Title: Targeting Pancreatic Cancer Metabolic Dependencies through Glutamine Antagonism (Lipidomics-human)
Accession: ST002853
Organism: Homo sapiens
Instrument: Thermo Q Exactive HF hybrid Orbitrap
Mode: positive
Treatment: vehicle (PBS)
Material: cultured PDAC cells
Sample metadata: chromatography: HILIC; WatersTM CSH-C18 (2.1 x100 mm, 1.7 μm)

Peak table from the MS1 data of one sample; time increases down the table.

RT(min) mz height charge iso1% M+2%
9.23 121.5051 2.0e5 - - -
9.25 138.0525 4.1e5 - - -
9.25 77.7750 2.6e5 - - -
9.25 77.7523 2.3e5 - - -
9.27 122.0845 5.0e7 1 0 -
9.27 75.0763 3.5e6 - - -
9.27 116.0930 3.1e6 1 6 -
9.27 121.0812 1.2e6 - - -
9.27 70.0762 3.4e5 - - -
9.27 121.0875 3.1e5 - - -
9.27 121.5283 3.0e5 - - -
9.27 121.4841 2.8e5 - - -
9.27 117.0965 2.0e5 - - -
9.29 116.0483 3.5e6 1 7 -
9.29 77.7756 2.0e5 - - -
9.29 241.1541 2.0e5 - - -
9.31 70.0553 3.7e5 - - -
9.33 116.0485 2.8e6 1 9 -
9.33 116.0940 2.1e6 - - -
9.33 121.5262 2.0e5 - - -
9.38 116.0938 1.1e6 - - -
9.45 116.0487 9.4e5 1 7 -
9.45 182.0370 2.2e5 - - -
9.50 182.0811 2.6e7 1 10 -
9.50 136.0757 9.2e6 1 7 -
9.50 123.0441 4.0e6 1 5 -
9.50 119.0493 2.2e6 - - -
9.50 118.0653 6.3e5 1 6 -
9.50 194.0448 5.4e5 1 6 -
9.50 250.0506 4.6e5 - - -
9.50 214.0908 4.2e5 1 5 -
9.50 229.1545 2.5e5 1 11 -
9.53 192.1083 8.4e6 - - -
9.53 165.0546 7.7e6 1 9 -
9.53 203.2230 3.3e6 1 7 -
9.53 145.0996 2.6e6 - - -
9.53 174.0848 2.3e6 - - -
9.53 147.0440 2.0e6 1 6 -
9.53 234.0769 1.8e6 1 5 -
9.53 91.0548 1.4e6 1 6 -
9.53 130.0676 9.7e5 - - -
9.53 95.0497 7.4e5 1 5 -
9.53 127.0761 5.0e5 - - -
9.53 191.1051 4.2e5 - - -
9.53 156.0744 3.6e5 - - -
9.53 204.0631 2.4e5 1 9 -
9.53 121.0650 2.4e5 - - -
9.53 112.1124 2.3e5 - - -
9.53 98.0782 2.3e5 - - -
9.55 129.1388 4.0e5 1 6 -
9.55 182.1243 2.1e5 1 14 -
9.57 173.0922 2.7e5 - - -
9.70 162.1125 3.7e7 1 8 -
9.74 247.0576 9.7e5 1 3 -
9.74 164.9814 4.4e5 1 3 58
9.74 162.1494 3.9e5 1 7 -
9.76 146.1176 6.3e6 1 6 -
9.76 160.1334 1.4e6 1 4 -
9.76 162.1505 3.5e5 1 8 -
9.76 162.0762 2.8e5 - - -
9.83 162.9844 7.8e5 - - -
9.83 121.9582 3.0e5 - - -
9.83 144.1021 2.4e5 - - -
9.87 254.0692 1.1e6 1 4 2
9.90 385.1282 2.0e5 1 13 3
9.92 124.0414 2.0e5 - - -
9.94 203.0527 1.8e6 1 4 1
9.94 166.0533 1.5e6 1 4 3
9.99 160.1082 2.8e5 1 4 -
10.06 197.0598 4.0e5 - - -
10.06 155.1544 2.3e5 1 7 -
10.10 239.1390 2.3e5 - - -
10.13 124.0872 2.8e5 - - -
10.17 127.1232 3.7e5 1 4 -
10.20 118.0866 5.2e5 1 3 -
10.22 198.0106 5.3e5 1 3 27
10.25 156.9841 8.6e5 1 2 30
10.25 115.9578 2.4e5 - - -
10.33 205.0684 5.0e5 1 4 -
10.40 185.1650 3.8e5 1 7 -
10.49 141.0510 2.4e5 1 7 -
10.51 169.1336 6.1e5 - - -
10.51 197.0598 4.3e5 - - -
10.58 125.0381 2.7e5 - - -
10.60 124.0414 2.2e5 - - -
10.62 122.0815 4.0e6 1 3 6
10.65 182.1904 2.7e5 - - -
10.67 212.1756 7.9e5 - - -
10.69 229.0795 5.7e5 1 4 -
10.72 203.0526 8.2e5 1 4 -
10.74 113.1077 4.0e5 - - -
10.76 234.0769 1.5e6 1 5 3
10.79 348.0696 6.9e5 1 9 -
10.79 258.0373 5.0e5 - - -
10.79 250.0506 2.4e5 - - -
10.79 211.1442 1.9e5 - - -
10.81 132.1037 3.2e5 3 13 -
10.81 124.9998 3.1e5 - - -
10.81 120.0412 2.5e5 - - -
10.84 132.0664 8.1e5 1 5 -
10.84 221.0183 2.4e5 - - -
10.86 258.1099 1.1e8 1 9 1
10.86 120.0657 4.0e7 1 0 -
10.86 280.0917 9.8e6 1 6 1
10.86 102.0554 8.3e6 1 3 -
10.86 74.0607 7.3e6 1 3 -
10.86 104.1074 3.8e6 1 3 -
10.86 125.0761 3.8e6 - - -
10.86 121.0690 1.8e6 1 9 -
10.86 296.0654 8.2e5 1 8 8
10.86 362.0829 7.4e5 1 5 -
10.86 107.0657 6.6e5 - - -
10.86 78.0678 6.2e5 - - -
10.86 184.0733 5.7e5 - - -
10.86 132.0486 5.4e5 - - -
10.86 284.1057 3.2e5 1 7 -
10.86 336.0864 2.1e5 - - -
10.86 361.0865 2.0e5 - - -
10.88 203.2230 4.5e6 - - -
10.88 332.5612 4.1e6 1 3 -
10.88 664.1151 1.4e6 1 26 5
10.88 333.0627 7.4e5 - - -
10.88 121.5274 2.0e5 - - -
10.88 121.4835 2.0e5 - - -
10.91 258.1863 5.7e5 - - -
10.91 132.1030 4.5e5 3 15 -
10.91 120.0899 3.8e5 - - -
10.93 123.0554 2.2e6 - - -
10.93 542.0669 2.5e5 1 14 -
10.97 132.0768 1.3e8 1 5 -
10.97 133.0738 1.4e6 1 4 -
10.97 114.0665 9.6e5 - - -
11.00 132.0494 1.5e6 1 5 -
11.00 136.0618 3.8e5 - - -
11.02 233.0630 2.4e5 - - -
11.04 132.1039 9.6e5 1 5 -
11.06 129.0660 1.4e7 1 0 -
11.06 90.0556 8.5e6 1 4 -
11.06 83.0610 1.5e6 1 4 -
11.09 94.0626 1.9e6 - - -
11.09 130.0694 7.3e5 1 5 -
11.13 132.1044 3.3e5 - - -
11.13 132.0497 3.2e5 1 5 -
11.15 203.0526 1.6e6 1 4 -
11.20 170.1651 1.2e6 - - -
11.20 376.1278 4.6e5 1 11 -
11.22 190.0710 8.4e5 1 5 -
11.29 335.0944 1.1e6 - - -
11.29 90.0919 3.2e5 - - -
11.33 110.0274 5.9e5 - - -
11.36 126.0221 5.1e6 1 1 4
11.36 102.1282 7.8e5 - - -
11.36 146.0925 7.4e5 1 3 -
11.38 169.0585 3.8e5 - - -
11.40 147.0765 1.1e7 1 5 -
11.45 130.0228 2.5e5 - - -
11.45 308.1866 1.9e5 - - -
11.47 370.0036 4.1e5 1 13 62
11.49 130.0240 1.9e5 - - -
11.51 308.0908 2.8e7 1 10 3
11.51 179.0485 5.5e5 1 4 -
11.51 148.0273 4.8e5 1 6 -
11.51 84.0588 2.1e5 - - -
11.54 330.0725 3.9e6 1 7 3
11.54 148.0925 7.0e5 - - -
11.54 130.0764 3.2e5 - - -
11.54 365.1045 2.0e5 - - -
11.56 148.0277 8.3e5 1 6 -
11.56 171.0764 5.9e5 1 7 -
11.56 346.0463 3.7e5 - - -
11.56 307.9921 2.1e5 - - -
11.58 130.0500 2.9e7 1 6 -
11.58 84.0450 1.6e7 1 5 -
11.58 89.0554 9.8e5 - - -
11.58 333.0596 2.6e5 1 12 -
11.60 148.0604 7.6e7 1 6 1
11.60 102.0554 4.7e6 1 4 -
11.60 154.0742 4.0e6 - - -
11.60 136.0637 1.1e6 - - -
11.60 227.0337 5.0e5 1 9 -
11.60 170.0424 2.9e5 - - -
11.63 90.0555 3.3e6 1 2 -
11.63 133.0608 8.7e5 - - -
11.63 148.0919 6.1e5 1 7 -
11.63 155.0428 2.6e5 - - -
11.65 148.0936 6.3e5 1 7 -
11.65 177.0587 2.3e5 - - -
11.72 176.0553 5.5e6 - - -
11.72 134.0448 3.2e6 1 2 -
11.72 158.0448 2.4e6 1 4 -
11.72 88.0399 9.7e5 1 3 -
11.72 198.0373 5.6e5 1 5 -
11.72 116.0345 2.1e5 - - -
11.74 184.0733 2.8e7 1 6 -
11.74 104.0711 3.2e6 1 3 -
11.74 87.0447 8.7e5 1 3 3
11.74 262.0504 6.5e5 1 5 3
11.76 86.0607 8.1e5 1 3 -
11.76 118.0865 4.8e5 1 5 -
11.82 162.0762 4.7e5 1 5 -
